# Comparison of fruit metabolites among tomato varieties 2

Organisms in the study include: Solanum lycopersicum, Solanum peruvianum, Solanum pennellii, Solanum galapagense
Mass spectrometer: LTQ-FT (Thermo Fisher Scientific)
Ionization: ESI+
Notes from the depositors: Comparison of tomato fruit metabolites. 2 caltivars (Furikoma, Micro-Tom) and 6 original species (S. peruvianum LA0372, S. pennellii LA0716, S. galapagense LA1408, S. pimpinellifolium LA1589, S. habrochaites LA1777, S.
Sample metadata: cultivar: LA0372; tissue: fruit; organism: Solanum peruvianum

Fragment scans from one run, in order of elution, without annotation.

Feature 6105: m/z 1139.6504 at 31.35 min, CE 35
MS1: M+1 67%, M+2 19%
Mz <- c(1010.497, 1081.508, 1082.660, 1111.550, 1121.589)
rel_int <- c(5, 100, 4, 3, 40)

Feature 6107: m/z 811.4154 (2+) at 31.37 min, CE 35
Mz <- c(666.246, 680.226, 681.054, 722.831, 728.058, 736.753, 737.473, 788.312, 793.600, 1066.492, 1164.519, 1165.563, 1166.561, 1222.512)
rel_int <- c(12, 52, 14, 13, 7, 100, 34, 17, 11, 9, 8, 19, 7, 9)

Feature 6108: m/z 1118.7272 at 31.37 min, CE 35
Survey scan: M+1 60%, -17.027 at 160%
Mz <- c(468.248, 561.821, 663.565, 681.270, 779.158, 787.618, 794.471, 808.299, 867.271, 892.475, 956.477, 1100.187, 1102.359)
rel_int <- c(17, 100, 14, 19, 12, 15, 74, 32, 57, 57, 94, 37, 32)

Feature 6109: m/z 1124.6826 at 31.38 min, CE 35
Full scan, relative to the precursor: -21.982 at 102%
Mz <- c(995.672, 1038.617, 1065.789, 1066.603, 1105.974, 1106.658)
rel_int <- c(6, 4, 15, 100, 3, 24)

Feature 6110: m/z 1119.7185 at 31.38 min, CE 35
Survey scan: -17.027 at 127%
Mz <- c(486.573, 585.512, 757.786, 807.284, 878.547, 879.687, 898.034, 901.544, 955.985, 957.081, 978.751, 1083.269)
rel_int <- c(72, 25, 19, 33, 24, 65, 57, 100, 58, 45, 63, 67)

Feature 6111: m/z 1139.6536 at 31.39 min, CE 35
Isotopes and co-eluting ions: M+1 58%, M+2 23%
Mz <- c(1010.483, 1081.532, 1082.573, 1111.652, 1121.628)
rel_int <- c(4, 100, 3, 3, 42)

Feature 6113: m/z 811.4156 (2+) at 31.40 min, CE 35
Mz <- c(666.515, 680.185, 680.956, 722.773, 723.570, 728.217, 736.765, 737.484, 788.514, 794.010, 1066.440, 1164.506, 1165.491, 1222.491)
rel_int <- c(13, 55, 15, 11, 5, 8, 100, 32, 18, 9, 6, 9, 19, 9)

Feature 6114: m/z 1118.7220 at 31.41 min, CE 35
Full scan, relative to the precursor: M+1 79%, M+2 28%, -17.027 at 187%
Mz <- c(359.340, 501.283, 615.275, 637.064, 665.246, 681.370, 794.280, 920.535, 956.641, 1046.650, 1058.597, 1064.090)
rel_int <- c(88, 20, 19, 70, 78, 15, 20, 50, 80, 100, 14, 60)

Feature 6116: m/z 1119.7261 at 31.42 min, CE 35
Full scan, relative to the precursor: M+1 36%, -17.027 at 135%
Mz <- c(442.331, 448.315, 485.689, 692.182, 747.292, 795.398, 796.715, 1013.226, 1064.302, 1101.961)
rel_int <- c(29, 77, 24, 41, 36, 19, 33, 35, 28, 100)

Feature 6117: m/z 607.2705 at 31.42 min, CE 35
Mz <- c(363.203, 395.267, 396.320, 575.283)
rel_int <- c(8, 100, 12, 3)

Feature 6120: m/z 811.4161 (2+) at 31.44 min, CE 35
Mz <- c(666.446, 680.209, 680.906, 722.845, 736.881, 737.882, 788.318, 788.928, 793.604, 1066.514, 1164.464, 1165.467, 1166.428, 1222.525)
rel_int <- c(8, 33, 12, 8, 100, 5, 11, 4, 10, 4, 6, 14, 4, 5)

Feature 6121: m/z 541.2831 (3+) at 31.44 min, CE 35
Mz <- c(491.540, 498.013, 509.759, 525.603, 680.038, 736.556, 737.482)
rel_int <- c(15, 4, 11, 8, 5, 100, 4)
